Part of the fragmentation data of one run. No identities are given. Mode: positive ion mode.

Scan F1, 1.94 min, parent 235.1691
84.961,15; 99.989,20; 117.998,24; 177.057,12; 179.106,20; 183.915,19; 188.971,7; 201.926,24; 203.941,14; 206.982,13; 213.922,100; 219.935,10; 231.935,11; 235.173,88.

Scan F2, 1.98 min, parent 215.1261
84.961,3; 111.046,4; 141.002,2; 155.072,9; 155.977,3; 172.955,12; 173.083,7; 176.934,3; 190.955,3; 193.949,3; 194.944,100; 195.946,8; 212.957,11.

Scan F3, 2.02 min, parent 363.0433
106.090,11; 226.054,11; 317.041,13; 335.052,14; 353.058,100; 354.067,16.

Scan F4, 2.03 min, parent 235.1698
84.961,13; 99.989,27; 117.998,32; 177.057,14; 179.109,16; 183.915,20; 188.970,12; 201.926,24; 203.940,7; 206.980,11; 213.923,100; 219.935,11; 231.937,20; 235.169,88.

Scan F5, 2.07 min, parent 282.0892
92.051,8; 97.103,4; 108.046,25; 109.049,10; 124.089,59; 125.091,18; 158.009,38; 158.020,5; 159.013,11; 204.047,6; 205.047,12; 206.043,100; 207.046,26; 213.116,7.

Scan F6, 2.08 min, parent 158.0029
78.998,6; 88.969,6; 90.948,9; 97.008,36; 106.992,37; 107.951,6; 113.964,8; 125.003,100; 125.961,9; 128.951,37; 131.974,5; 135.945,20; 146.961,33; 153.956,18.

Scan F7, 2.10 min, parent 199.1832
100.076,42; 106.992,24; 114.057,17; 125.003,61; 128.951,100; 135.946,30; 146.961,84; 153.956,26; 155.977,17; 158.005,30; 158.963,43; 176.983,52; 194.947,80; 199.181,56.

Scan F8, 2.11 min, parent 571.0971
146.070,2; 226.028,1; 293.013,16; 294.017,2; 301.073,100; 302.076,17; 303.074,1.

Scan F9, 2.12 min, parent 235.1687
84.961,13; 99.987,28; 117.998,40; 136.010,8; 177.058,16; 179.108,15; 183.912,27; 201.923,25; 203.941,16; 206.982,14; 213.922,98; 219.936,14; 231.937,16; 235.169,100.

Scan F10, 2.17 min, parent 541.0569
92.051,2; 94.027,2; 108.046,20; 116.028,2; 156.011,100; 157.017,8; 158.008,2; 169.963,2; 271.006,4; 271.032,81; 272.038,10; 273.031,3; 285.186,2; 304.378,2.

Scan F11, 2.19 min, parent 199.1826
100.076,46; 106.994,19; 125.003,55; 128.951,100; 135.946,30; 146.961,75; 153.956,29; 155.976,19; 158.003,23; 158.964,32; 176.983,32; 177.959,18; 194.947,65; 199.181,46.

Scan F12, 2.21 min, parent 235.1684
99.988,26; 117.998,26; 156.013,14; 177.057,13; 179.109,17; 182.011,20; 183.915,21; 189.998,15; 201.926,23; 203.941,20; 206.982,17; 213.922,85; 231.937,15; 235.169,100.

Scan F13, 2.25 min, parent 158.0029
78.998,6; 88.969,7; 90.948,10; 97.008,35; 106.992,35; 107.951,7; 113.964,8; 125.003,100; 125.961,10; 128.951,34; 131.974,5; 135.945,19; 146.961,32; 153.956,16.

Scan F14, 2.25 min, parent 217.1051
84.961,6; 111.045,14; 150.030,6; 155.072,16; 157.028,8; 172.955,15; 173.083,15; 182.011,7; 190.955,6; 193.949,7; 194.943,100; 195.945,13; 212.956,12; 217.105,79.

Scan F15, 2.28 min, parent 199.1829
83.087,18; 88.970,20; 100.076,35; 106.992,24; 125.004,57; 128.951,100; 135.945,33; 146.961,85; 153.956,29; 158.005,22; 158.961,42; 176.983,44; 194.944,74; 199.181,65.

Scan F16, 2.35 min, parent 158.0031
78.998,7; 88.969,7; 90.948,8; 97.008,38; 106.992,36; 107.951,6; 113.964,8; 125.003,100; 125.961,11; 128.951,37; 131.974,5; 135.945,20; 146.961,35; 153.956,18.

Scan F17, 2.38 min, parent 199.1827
88.970,19; 100.077,47; 106.994,18; 125.004,55; 128.951,100; 135.945,32; 146.961,83; 153.958,29; 158.003,24; 158.963,33; 176.984,27; 177.959,16; 194.943,50; 199.181,53.

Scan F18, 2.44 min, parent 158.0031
78.998,6; 88.969,8; 90.948,9; 97.008,37; 106.992,35; 107.951,6; 113.964,7; 125.003,100; 125.961,11; 128.951,38; 131.974,5; 135.945,20; 146.961,35; 153.956,19.

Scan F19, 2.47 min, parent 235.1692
84.961,15; 99.988,27; 117.999,28; 177.057,13; 179.109,21; 183.915,18; 188.971,6; 201.926,19; 203.939,9; 206.981,16; 213.926,92; 219.936,6; 229.998,5; 235.169,100.

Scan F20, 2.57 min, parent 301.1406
75.912,5; 84.961,7; 280.106,6; 287.253,6; 301.141,100.

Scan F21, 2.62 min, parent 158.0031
78.998,6; 88.969,8; 90.948,10; 97.008,36; 106.992,35; 107.951,7; 113.964,8; 125.003,100; 125.961,12; 128.951,39; 131.974,4; 135.945,21; 146.961,37; 153.956,20.

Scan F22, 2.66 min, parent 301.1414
84.961,11; 256.886,8; 257.090,8; 261.189,6; 301.142,100.

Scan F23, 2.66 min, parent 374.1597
76.086,2; 84.082,4; 129.103,3; 232.016,3; 238.090,13; 282.076,33; 283.083,5; 296.091,100; 297.095,23; 310.107,70; 311.110,19; 342.133,30; 374.159,45.

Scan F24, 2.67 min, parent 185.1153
79.022,16; 84.960,27; 88.023,16; 90.949,19; 93.037,15; 105.936,21; 113.965,12; 123.945,31; 128.951,18; 146.963,19; 163.115,38; 163.943,43; 181.951,33; 185.115,100.

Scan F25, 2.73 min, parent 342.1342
110.073,2; 240.236,11; 268.102,2; 296.091,100; 297.100,20; 301.144,2; 301.973,2; 310.111,3.

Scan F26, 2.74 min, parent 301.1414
84.961,8; 109.102,5; 197.807,6; 301.141,100.

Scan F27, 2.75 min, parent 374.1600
78.005,2; 83.986,3; 84.082,3; 185.783,3; 228.105,4; 238.088,4; 282.076,19; 296.091,100; 297.096,23; 310.107,60; 311.110,19; 342.134,26; 343.139,3; 374.159,33.

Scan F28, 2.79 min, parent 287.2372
81.071,5; 84.961,4; 90.978,4; 108.046,4; 119.087,4; 121.103,4; 133.103,4; 135.082,11; 156.014,13; 158.008,4; 229.198,4; 269.231,13; 271.244,5; 287.236,100.

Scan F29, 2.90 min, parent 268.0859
83.087,3; 84.961,4; 95.087,6; 109.102,3; 171.034,3; 189.046,7; 209.052,7; 227.063,38; 228.066,8; 245.046,5; 245.069,100; 246.073,15; 263.080,58; 264.088,7.

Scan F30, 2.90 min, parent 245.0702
84.961,9; 114.034,5; 124.089,100; 165.115,6; 227.063,35; 237.187,5; 240.912,10; 245.074,66.

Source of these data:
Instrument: Q Exactive
Study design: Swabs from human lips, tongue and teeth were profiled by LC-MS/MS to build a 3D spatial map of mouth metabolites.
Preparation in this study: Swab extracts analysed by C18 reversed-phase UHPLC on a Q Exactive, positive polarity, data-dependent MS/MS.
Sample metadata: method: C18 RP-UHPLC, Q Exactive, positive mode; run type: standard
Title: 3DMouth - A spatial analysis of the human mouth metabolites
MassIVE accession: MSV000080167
